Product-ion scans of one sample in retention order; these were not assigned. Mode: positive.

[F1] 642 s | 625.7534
393.9726 -> 4, 475.9933 -> 4, 477.9916 -> 6, 540.0090 -> 15, 541.0125 -> 9, 558.0206 -> 5, 559.0215 -> 4, 622.0327 -> 90, 623.0350 -> 100, 624.0386 -> 17

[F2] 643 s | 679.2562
243.0990 -> 4, 288.8809 -> 4, 337.1068 -> 46, 338.1113 -> 11, 365.1374 -> 100, 366.1425 -> 20, 677.4155 -> 7

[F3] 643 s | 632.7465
628.7589 -> 5, 629.0973 -> 50, 629.4323 -> 100, 629.7650 -> 59, 630.1037 -> 17, 630.4352 -> 7

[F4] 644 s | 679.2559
290.8753 -> 4, 337.1073 -> 42, 338.1107 -> 7, 365.1385 -> 100, 366.1404 -> 15, 677.4198 -> 6

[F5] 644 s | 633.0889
268.8745 -> 8, 286.8833 -> 11, 505.3415 -> 7, 563.3829 -> 9, 629.0975 -> 20, 629.4332 -> 94, 629.7665 -> 100, 630.0963 -> 47, 630.4371 -> 13, 630.7643 -> 8

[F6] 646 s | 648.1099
203.0915 -> 4, 337.1051 -> 88, 338.1138 -> 16, 387.2413 -> 3, 389.2584 -> 3, 409.2716 -> 3, 496.8244 -> 3, 563.3805 -> 3, 621.4337 -> 4, 648.1099 -> 100

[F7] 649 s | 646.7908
117.0925 -> 17, 155.0781 -> 21, 337.1068 -> 100, 380.2494 -> 15, 389.2524 -> 17, 438.2908 -> 25, 447.2981 -> 25, 505.3421 -> 25, 563.3826 -> 19, 621.4232 -> 18

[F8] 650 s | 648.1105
337.1065 -> 14, 351.2249 -> 2, 389.2562 -> 2, 409.2716 -> 2, 447.2978 -> 3, 467.3091 -> 3, 505.3356 -> 2, 563.3798 -> 4, 621.4246 -> 3, 648.1093 -> 100

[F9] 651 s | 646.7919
337.1062 -> 100, 389.2525 -> 36, 409.2657 -> 36, 438.2912 -> 41, 447.2956 -> 27, 467.3070 -> 32, 496.3308 -> 28, 505.3399 -> 32, 563.3797 -> 39, 621.4221 -> 36

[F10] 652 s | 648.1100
337.1068 -> 10, 389.2540 -> 3, 409.2676 -> 3, 438.2906 -> 4, 447.2951 -> 4, 467.3105 -> 2, 496.3308 -> 3, 563.3735 -> 3, 621.4221 -> 3, 648.1100 -> 100

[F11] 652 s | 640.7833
117.0916 -> 59, 351.2281 -> 54, 380.2466 -> 58, 389.2529 -> 70, 409.2686 -> 100, 438.2907 -> 87, 447.2947 -> 89, 467.3151 -> 86, 496.3299 -> 60, 505.3389 -> 48

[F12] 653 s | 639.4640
117.0903 -> 48, 380.2480 -> 48, 389.2534 -> 58, 409.2699 -> 92, 438.2903 -> 100, 447.2964 -> 73, 467.3107 -> 69, 467.8134 -> 54, 496.3318 -> 64, 505.3356 -> 51

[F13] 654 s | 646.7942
337.1063 -> 81, 380.2464 -> 53, 389.2509 -> 54, 409.2683 -> 60, 438.2897 -> 73, 447.2957 -> 100, 467.3038 -> 59, 496.3344 -> 65, 505.3366 -> 69, 621.4216 -> 79

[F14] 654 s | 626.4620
541.0112 -> 10, 559.0215 -> 3, 622.0327 -> 3, 623.0350 -> 100, 624.0363 -> 24

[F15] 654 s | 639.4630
117.0903 -> 55, 380.2469 -> 72, 389.2530 -> 81, 409.2693 -> 81, 438.2899 -> 88, 447.2954 -> 100, 467.3110 -> 68, 467.8128 -> 52, 505.3372 -> 68, 525.3572 -> 58

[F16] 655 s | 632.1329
87.0452 -> 38, 108.0870 -> 100, 117.0918 -> 65, 137.1067 -> 44, 157.1214 -> 39, 175.1330 -> 70, 389.2525 -> 40, 447.2957 -> 49, 505.3397 -> 50, 563.3784 -> 40

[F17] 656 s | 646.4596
337.1046 -> 92, 389.2547 -> 74, 409.2702 -> 46, 438.2887 -> 78, 447.2952 -> 100, 467.3088 -> 50, 505.3394 -> 68, 525.3542 -> 49, 563.3804 -> 54, 621.4185 -> 69

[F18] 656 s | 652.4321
337.1054 -> 60, 338.1101 -> 10, 563.3817 -> 4, 648.1094 -> 5, 648.4457 -> 10, 648.7781 -> 83, 649.1127 -> 100, 649.4480 -> 43, 649.7821 -> 14, 650.1161 -> 5

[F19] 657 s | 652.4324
174.0739 -> 5, 337.1056 -> 61, 338.1115 -> 13, 563.3760 -> 6, 621.4221 -> 7, 648.4474 -> 12, 648.7792 -> 100, 649.1108 -> 96, 649.4466 -> 52, 649.7861 -> 9

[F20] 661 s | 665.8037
117.0936 -> 55, 438.2887 -> 51, 445.2776 -> 55, 447.2942 -> 70, 467.2982 -> 52, 505.3413 -> 60, 525.3568 -> 53, 563.3798 -> 62, 621.4290 -> 86, 663.4684 -> 100

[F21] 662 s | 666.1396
115.0758 -> 77, 117.0903 -> 96, 203.0956 -> 79, 380.2503 -> 76, 389.2556 -> 76, 409.2675 -> 95, 438.7903 -> 87, 505.3351 -> 77, 525.3598 -> 72, 621.4199 -> 100

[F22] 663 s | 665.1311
115.0756 -> 65, 175.1322 -> 58, 203.0940 -> 61, 389.2505 -> 87, 409.2679 -> 58, 438.7913 -> 61, 447.2937 -> 79, 467.3117 -> 100, 505.3382 -> 82, 621.4155 -> 67

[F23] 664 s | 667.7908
186.1239 -> 3, 409.2697 -> 6, 438.2904 -> 5, 447.2933 -> 4, 467.3119 -> 4, 496.3312 -> 4, 505.3398 -> 4, 563.3804 -> 4, 621.4211 -> 4, 667.7909 -> 100

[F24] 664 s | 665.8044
313.2004 -> 44, 389.2575 -> 51, 409.2668 -> 53, 438.2912 -> 81, 447.2964 -> 47, 467.3119 -> 49, 496.3322 -> 45, 505.3379 -> 85, 563.3787 -> 43, 621.4188 -> 100

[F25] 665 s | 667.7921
380.2479 -> 3, 389.2531 -> 4, 409.2686 -> 3, 438.2892 -> 5, 447.2945 -> 4, 467.3113 -> 3, 496.3304 -> 3, 505.3371 -> 3, 563.3796 -> 4, 667.7916 -> 100

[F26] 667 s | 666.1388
117.0916 -> 59, 389.2570 -> 68, 409.2672 -> 80, 438.2882 -> 73, 447.2938 -> 100, 467.3074 -> 78, 496.3327 -> 58, 505.3366 -> 84, 563.3784 -> 90, 621.4179 -> 93

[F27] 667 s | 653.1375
87.0449 -> 10, 108.0866 -> 25, 115.0760 -> 9, 117.0923 -> 13, 157.1237 -> 11, 175.1330 -> 18, 337.1055 -> 100, 338.1126 -> 16, 447.2950 -> 11, 505.3386 -> 11

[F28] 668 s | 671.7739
667.7921 -> 15, 668.1259 -> 100, 668.4597 -> 72, 668.7929 -> 40, 669.1298 -> 8, 669.4464 -> 4

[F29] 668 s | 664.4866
117.0907 -> 80, 389.2517 -> 89, 409.2689 -> 100, 409.7727 -> 66, 438.2894 -> 75, 447.2948 -> 100, 467.3107 -> 71, 505.3365 -> 79, 563.3774 -> 82, 621.4188 -> 88

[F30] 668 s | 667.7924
380.2482 -> 3, 389.2539 -> 3, 409.2709 -> 3, 438.2891 -> 4, 447.2930 -> 3, 467.3081 -> 3, 505.3381 -> 4, 563.3801 -> 3, 621.4216 -> 3, 667.7913 -> 100

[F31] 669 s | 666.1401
380.2481 -> 62, 389.2523 -> 69, 409.2680 -> 98, 438.2921 -> 98, 447.2969 -> 100, 467.3130 -> 65, 496.3320 -> 85, 505.3393 -> 84, 563.3809 -> 91, 621.4176 -> 94

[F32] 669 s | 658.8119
117.0913 -> 49, 380.2482 -> 62, 389.2515 -> 51, 409.2683 -> 77, 438.2880 -> 100, 438.7910 -> 49, 447.2970 -> 70, 467.3102 -> 97, 496.3307 -> 67, 505.3380 -> 57

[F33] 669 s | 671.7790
174.0733 -> 3, 232.1145 -> 3, 505.3338 -> 4, 621.4180 -> 4, 667.7906 -> 16, 668.1261 -> 100, 668.4579 -> 88, 668.7934 -> 44, 669.1268 -> 11, 669.4473 -> 3

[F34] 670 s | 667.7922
380.2460 -> 3, 389.2545 -> 3, 409.2674 -> 3, 438.2902 -> 4, 447.2967 -> 5, 467.3099 -> 3, 505.3388 -> 4, 563.3730 -> 3, 621.4190 -> 4, 667.7909 -> 100

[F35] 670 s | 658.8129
117.0909 -> 44, 380.2491 -> 67, 389.2541 -> 62, 409.2688 -> 79, 438.2907 -> 86, 447.2950 -> 92, 467.3106 -> 100, 496.3316 -> 61, 505.3350 -> 50, 525.3503 -> 49

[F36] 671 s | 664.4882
380.2485 -> 58, 389.2526 -> 82, 409.2688 -> 100, 438.2875 -> 76, 447.2960 -> 100, 467.3094 -> 69, 496.3304 -> 68, 505.3386 -> 58, 563.3791 -> 53, 621.4243 -> 54

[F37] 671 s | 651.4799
108.0867 -> 31, 117.0910 -> 23, 137.1072 -> 16, 157.1236 -> 16, 175.1349 -> 19, 337.1065 -> 100, 338.1112 -> 26, 389.2519 -> 13, 447.2952 -> 17, 648.4436 -> 16

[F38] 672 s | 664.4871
380.2477 -> 59, 389.2520 -> 81, 409.2702 -> 100, 438.2914 -> 54, 447.2969 -> 80, 467.3109 -> 75, 496.3296 -> 58, 505.3357 -> 67, 563.3770 -> 57, 621.4224 -> 67

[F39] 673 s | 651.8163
108.0859 -> 38, 117.0912 -> 20, 137.1076 -> 20, 175.1342 -> 25, 233.1769 -> 15, 337.1073 -> 100, 338.1094 -> 32, 389.2533 -> 17, 447.2960 -> 15, 505.3420 -> 20

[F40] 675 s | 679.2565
115.0760 -> 4, 337.1071 -> 51, 338.1075 -> 10, 365.1383 -> 100, 366.1403 -> 23, 409.2655 -> 5, 437.2799 -> 4, 676.7817 -> 7, 677.1201 -> 17, 677.4524 -> 15

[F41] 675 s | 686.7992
115.0742 -> 10, 186.1235 -> 6, 337.1050 -> 16, 389.2480 -> 7, 503.3159 -> 5, 561.3596 -> 6, 563.3793 -> 6, 621.4305 -> 6, 679.4668 -> 6, 686.8016 -> 100

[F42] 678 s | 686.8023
174.0726 -> 5, 313.1947 -> 3, 337.1037 -> 6, 409.2664 -> 3, 447.2925 -> 4, 467.3107 -> 4, 563.3737 -> 4, 621.4222 -> 6, 679.4601 -> 3, 686.8046 -> 100

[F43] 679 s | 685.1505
117.0910 -> 55, 186.1237 -> 65, 380.2500 -> 61, 438.2884 -> 100, 447.2952 -> 100, 467.3049 -> 91, 525.3507 -> 48, 563.3770 -> 68, 679.4632 -> 68, 680.4700 -> 48

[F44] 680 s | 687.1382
380.2434 -> 4, 409.2702 -> 5, 438.2879 -> 4, 447.2986 -> 3, 467.3102 -> 4, 496.3327 -> 3, 505.3324 -> 4, 525.3508 -> 4, 679.4644 -> 4, 687.1381 -> 100

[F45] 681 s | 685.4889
409.2676 -> 67, 438.2892 -> 86, 447.2983 -> 88, 467.3126 -> 73, 496.3297 -> 100, 505.3358 -> 70, 525.3504 -> 80, 563.3754 -> 78, 621.4243 -> 59, 679.4590 -> 67

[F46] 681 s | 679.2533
337.1049 -> 52, 338.1063 -> 13, 365.1388 -> 100, 366.1401 -> 21, 389.2503 -> 12, 438.2918 -> 13, 447.2969 -> 12, 676.7902 -> 19, 677.1212 -> 31, 677.4566 -> 14

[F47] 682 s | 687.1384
380.2477 -> 5, 389.2547 -> 3, 409.2696 -> 4, 438.2867 -> 4, 447.2947 -> 3, 467.3098 -> 4, 563.3818 -> 4, 621.4206 -> 3, 679.4659 -> 3, 687.1380 -> 100

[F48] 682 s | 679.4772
337.1056 -> 55, 365.1380 -> 100, 366.1401 -> 18, 389.2552 -> 15, 409.2679 -> 16, 438.2863 -> 17, 447.2993 -> 17, 676.7879 -> 21, 677.1212 -> 16, 677.4499 -> 14

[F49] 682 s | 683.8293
366.1391 -> 64, 380.2471 -> 74, 389.2552 -> 64, 409.2704 -> 93, 438.2916 -> 100, 447.2953 -> 66, 467.3123 -> 70, 505.3386 -> 70, 563.3804 -> 82, 679.4628 -> 78

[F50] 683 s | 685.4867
389.2547 -> 65, 409.2672 -> 88, 438.2859 -> 79, 447.2933 -> 100, 467.3114 -> 76, 496.3312 -> 65, 505.3371 -> 62, 563.3807 -> 60, 621.4215 -> 81, 679.4672 -> 70

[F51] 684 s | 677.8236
117.0903 -> 13, 337.1055 -> 48, 365.1360 -> 100, 366.1432 -> 20, 409.2711 -> 29, 438.2912 -> 26, 447.2927 -> 21, 496.3311 -> 14, 505.3380 -> 18, 563.3779 -> 14

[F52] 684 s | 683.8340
389.2529 -> 70, 409.2709 -> 69, 438.2899 -> 100, 447.2952 -> 94, 467.3098 -> 96, 496.3296 -> 49, 505.3384 -> 65, 563.3831 -> 59, 621.4226 -> 76, 679.4636 -> 57

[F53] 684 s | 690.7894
686.8004 -> 8, 687.1383 -> 94, 687.4733 -> 100, 687.8067 -> 62, 688.1413 -> 19, 688.4764 -> 7

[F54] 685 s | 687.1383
380.2483 -> 3, 389.2522 -> 3, 409.2672 -> 3, 438.2890 -> 4, 447.2939 -> 4, 467.3107 -> 4, 563.3756 -> 3, 621.4191 -> 3, 679.4633 -> 4, 687.1382 -> 100

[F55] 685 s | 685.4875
389.2518 -> 75, 409.2675 -> 90, 438.2892 -> 100, 447.2972 -> 98, 467.3122 -> 98, 496.3308 -> 72, 525.3552 -> 77, 563.3781 -> 90, 621.4232 -> 78, 679.4632 -> 86

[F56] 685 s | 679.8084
337.1059 -> 57, 365.1365 -> 100, 366.1411 -> 32, 389.2547 -> 32, 409.2709 -> 34, 438.2902 -> 45, 447.2946 -> 35, 467.3125 -> 49, 496.3315 -> 30, 505.3340 -> 26

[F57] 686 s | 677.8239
337.1069 -> 55, 365.1367 -> 100, 366.1407 -> 22, 389.2547 -> 22, 409.2703 -> 27, 438.2873 -> 32, 438.7899 -> 23, 447.2959 -> 21, 467.3096 -> 28, 496.3313 -> 25

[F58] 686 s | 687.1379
380.2468 -> 3, 389.2538 -> 3, 409.2682 -> 4, 438.2892 -> 4, 447.2959 -> 4, 467.3106 -> 4, 505.3356 -> 3, 621.4197 -> 3, 679.4639 -> 3, 687.1380 -> 100

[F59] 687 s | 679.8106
175.1346 -> 34, 337.1060 -> 60, 365.1380 -> 100, 366.1394 -> 34, 389.2532 -> 37, 409.2681 -> 37, 438.2905 -> 49, 447.2934 -> 39, 467.3098 -> 33, 505.3369 -> 33

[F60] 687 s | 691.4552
174.0725 -> 6, 679.4639 -> 5, 687.1373 -> 4, 687.4700 -> 20, 687.8074 -> 100, 688.1406 -> 50, 688.4755 -> 21, 688.8117 -> 5

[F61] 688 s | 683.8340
380.2474 -> 71, 389.2509 -> 69, 409.2665 -> 85, 438.2902 -> 100, 447.2953 -> 85, 467.3113 -> 75, 505.3375 -> 63, 563.3805 -> 57, 621.4207 -> 65, 679.4606 -> 77

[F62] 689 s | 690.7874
686.8016 -> 9, 687.1384 -> 100, 687.4728 -> 99, 687.8068 -> 57, 688.1434 -> 24, 688.4748 -> 9

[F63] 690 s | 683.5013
389.2517 -> 77, 409.2684 -> 95, 438.2878 -> 100, 447.2939 -> 71, 467.3108 -> 82, 467.8118 -> 63, 496.3313 -> 90, 505.3354 -> 66, 621.4205 -> 78, 679.4614 -> 70

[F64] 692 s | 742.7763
337.1128 -> 4, 686.8026 -> 88, 687.1370 -> 100, 687.4727 -> 68, 687.8054 -> 43, 688.1390 -> 6, 688.8204 -> 5

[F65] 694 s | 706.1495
365.1366 -> 100, 366.1434 -> 23, 380.2480 -> 6, 409.2655 -> 8, 438.2894 -> 6, 447.2897 -> 5, 679.4487 -> 6, 680.4583 -> 6, 687.1367 -> 4, 706.1484 -> 84

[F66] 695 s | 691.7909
203.0899 -> 11, 209.0316 -> 13, 365.1454 -> 12, 505.3448 -> 11, 563.3780 -> 19, 679.4551 -> 19, 687.8060 -> 27, 688.1392 -> 100, 688.4759 -> 50, 688.8102 -> 27

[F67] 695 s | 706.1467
365.1363 -> 88, 366.1410 -> 17, 409.2665 -> 10, 438.2868 -> 5, 447.2906 -> 7, 467.3090 -> 6, 554.3752 -> 5, 679.4689 -> 6, 687.1236 -> 5, 706.1481 -> 100

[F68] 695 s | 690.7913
686.8007 -> 11, 687.1377 -> 100, 687.4726 -> 95, 687.8063 -> 60, 688.1403 -> 21, 688.4725 -> 6

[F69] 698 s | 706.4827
117.0910 -> 4, 365.1367 -> 38, 366.1462 -> 6, 380.2429 -> 5, 447.2888 -> 5, 496.3322 -> 5, 525.3551 -> 6, 563.3787 -> 5, 621.4241 -> 5, 706.4864 -> 100

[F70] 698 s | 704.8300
365.1379 -> 100, 366.1411 -> 15, 380.2454 -> 13, 389.2560 -> 14, 438.2885 -> 15, 447.2978 -> 15, 467.8108 -> 15, 496.3337 -> 15, 621.4180 -> 13, 679.4607 -> 14

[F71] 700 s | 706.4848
365.1382 -> 21, 366.1384 -> 8, 380.2477 -> 5, 409.2672 -> 4, 438.2944 -> 4, 467.3106 -> 4, 505.3397 -> 4, 563.3792 -> 5, 679.4605 -> 4, 706.4855 -> 100

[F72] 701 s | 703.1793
365.1370 -> 100, 409.2687 -> 38, 438.2880 -> 53, 447.2937 -> 53, 467.3036 -> 45, 496.3311 -> 38, 505.3351 -> 40, 525.3557 -> 33, 621.4178 -> 44, 679.4613 -> 56

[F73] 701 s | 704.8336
351.2244 -> 25, 365.1378 -> 100, 380.2472 -> 32, 409.2703 -> 36, 438.2895 -> 39, 447.2923 -> 35, 467.3097 -> 36, 505.3352 -> 32, 621.4194 -> 26, 679.4608 -> 35

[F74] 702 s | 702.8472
365.1386 -> 100, 380.2468 -> 70, 409.2662 -> 98, 438.2910 -> 90, 447.2951 -> 97, 467.3115 -> 97, 467.8143 -> 68, 496.3334 -> 93, 525.3534 -> 70, 563.3812 -> 68

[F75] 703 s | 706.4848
365.1379 -> 9, 380.2485 -> 3, 389.2509 -> 3, 409.2691 -> 4, 438.2893 -> 3, 447.2905 -> 3, 496.3313 -> 4, 563.3787 -> 3, 621.4193 -> 3, 706.4843 -> 100

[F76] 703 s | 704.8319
365.1378 -> 100, 389.2482 -> 32, 409.2697 -> 41, 438.2927 -> 46, 447.2953 -> 43, 467.3094 -> 45, 496.3324 -> 53, 525.3524 -> 33, 621.4185 -> 36, 679.4601 -> 44

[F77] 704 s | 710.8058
232.1099 -> 4, 365.1358 -> 40, 366.1393 -> 14, 563.3710 -> 4, 706.8203 -> 18, 707.1556 -> 100, 707.4904 -> 47, 707.8203 -> 27, 708.1612 -> 5, 710.8058 -> 5

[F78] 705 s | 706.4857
365.1368 -> 6, 409.2686 -> 3, 438.2892 -> 3, 447.2964 -> 3, 467.3111 -> 4, 505.3347 -> 3, 525.3499 -> 3, 563.3806 -> 3, 679.4614 -> 3, 706.4851 -> 100

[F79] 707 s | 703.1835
365.1381 -> 52, 380.2500 -> 49, 389.2520 -> 66, 409.2675 -> 84, 438.2878 -> 100, 447.2929 -> 63, 467.3084 -> 83, 496.3309 -> 77, 563.3772 -> 56, 679.4638 -> 49

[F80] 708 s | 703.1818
365.1386 -> 74, 380.2481 -> 77, 389.2518 -> 72, 409.2686 -> 85, 438.2885 -> 100, 447.2936 -> 67, 467.3093 -> 86, 496.3316 -> 76, 525.3521 -> 65, 679.4617 -> 66

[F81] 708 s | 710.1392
365.1364 -> 9, 706.1530 -> 9, 706.4843 -> 94, 706.8188 -> 100, 707.1524 -> 62, 707.4863 -> 23, 707.8203 -> 6

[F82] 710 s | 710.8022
365.1373 -> 20, 366.1411 -> 8, 706.4850 -> 3, 706.8167 -> 20, 707.1533 -> 100, 707.4899 -> 52, 707.8209 -> 17, 708.1560 -> 6

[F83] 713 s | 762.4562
365.1392 -> 3, 706.1493 -> 85, 706.4835 -> 100, 706.7582 -> 4, 706.8183 -> 59, 707.1564 -> 31, 707.4731 -> 5, 707.8374 -> 3

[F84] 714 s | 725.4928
157.1020 -> 6, 408.2620 -> 6, 409.2743 -> 8, 438.2871 -> 9, 496.3322 -> 6, 525.3510 -> 8, 679.4562 -> 5, 706.1467 -> 8, 706.5037 -> 9, 725.4967 -> 100

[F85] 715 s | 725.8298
261.1342 -> 5, 409.2686 -> 6, 437.2790 -> 6, 438.2887 -> 9, 447.2932 -> 4, 467.3035 -> 5, 496.3275 -> 4, 496.8316 -> 6, 525.3578 -> 7, 725.8334 -> 100

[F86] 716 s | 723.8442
186.1259 -> 48, 438.2837 -> 88, 438.7815 -> 55, 467.3090 -> 64, 496.3286 -> 50, 525.3494 -> 78, 563.3721 -> 75, 679.4642 -> 87, 706.1554 -> 100

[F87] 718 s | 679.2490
337.1053 -> 60, 338.1075 -> 11, 365.1354 -> 100, 366.1410 -> 22, 677.4127 -> 7

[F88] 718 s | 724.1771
175.1311 -> 54, 409.2658 -> 100, 438.2897 -> 73, 438.7896 -> 66, 467.3050 -> 64, 467.8081 -> 62, 496.3289 -> 58, 505.3371 -> 64, 554.3734 -> 58, 621.4279 -> 75

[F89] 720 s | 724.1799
380.2471 -> 71, 389.2533 -> 65, 409.2717 -> 100, 438.2798 -> 65, 447.2979 -> 83, 467.3088 -> 61, 554.3712 -> 76, 563.3761 -> 68, 583.3984 -> 68, 679.4675 -> 71

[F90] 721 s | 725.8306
99.0810 -> 3, 117.0920 -> 3, 380.2516 -> 4, 409.2662 -> 3, 438.2856 -> 3, 467.3091 -> 4, 505.3339 -> 3, 525.3563 -> 3, 679.4548 -> 3, 725.8310 -> 100

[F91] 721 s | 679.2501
337.0637 -> 3, 337.1058 -> 42, 338.1071 -> 7, 339.1054 -> 3, 365.1368 -> 100, 366.1418 -> 17, 677.4086 -> 7

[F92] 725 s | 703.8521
99.0802 -> 13, 115.0767 -> 18, 117.0914 -> 39, 175.1346 -> 34, 190.8986 -> 12, 233.1757 -> 16, 365.1353 -> 100, 366.1361 -> 25, 621.4119 -> 11

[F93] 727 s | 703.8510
108.0854 -> 26, 115.0737 -> 26, 117.0909 -> 31, 157.1237 -> 20, 175.1334 -> 21, 233.1760 -> 11, 365.1380 -> 100, 366.1377 -> 20

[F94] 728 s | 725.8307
380.2452 -> 1, 389.2518 -> 1, 409.2674 -> 1, 438.2847 -> 2, 447.2894 -> 1, 467.3075 -> 2, 467.8095 -> 1, 496.3288 -> 2, 505.3347 -> 1, 725.8296 -> 100

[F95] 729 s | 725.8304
158.9617 -> 1, 409.2634 -> 2, 438.2875 -> 2, 447.2938 -> 1, 467.3080 -> 1, 496.8355 -> 1, 525.3481 -> 1, 679.4548 -> 1, 706.1478 -> 1, 725.8307 -> 100

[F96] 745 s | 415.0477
105.0335 -> 28, 149.0590 -> 100, 150.0620 -> 13, 150.9830 -> 9, 168.9949 -> 7, 195.0083 -> 8, 212.9828 -> 12, 238.9993 -> 17, 283.0256 -> 27, 284.0289 -> 6

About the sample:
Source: Homo sapiens
Instrument: maXis
Preparation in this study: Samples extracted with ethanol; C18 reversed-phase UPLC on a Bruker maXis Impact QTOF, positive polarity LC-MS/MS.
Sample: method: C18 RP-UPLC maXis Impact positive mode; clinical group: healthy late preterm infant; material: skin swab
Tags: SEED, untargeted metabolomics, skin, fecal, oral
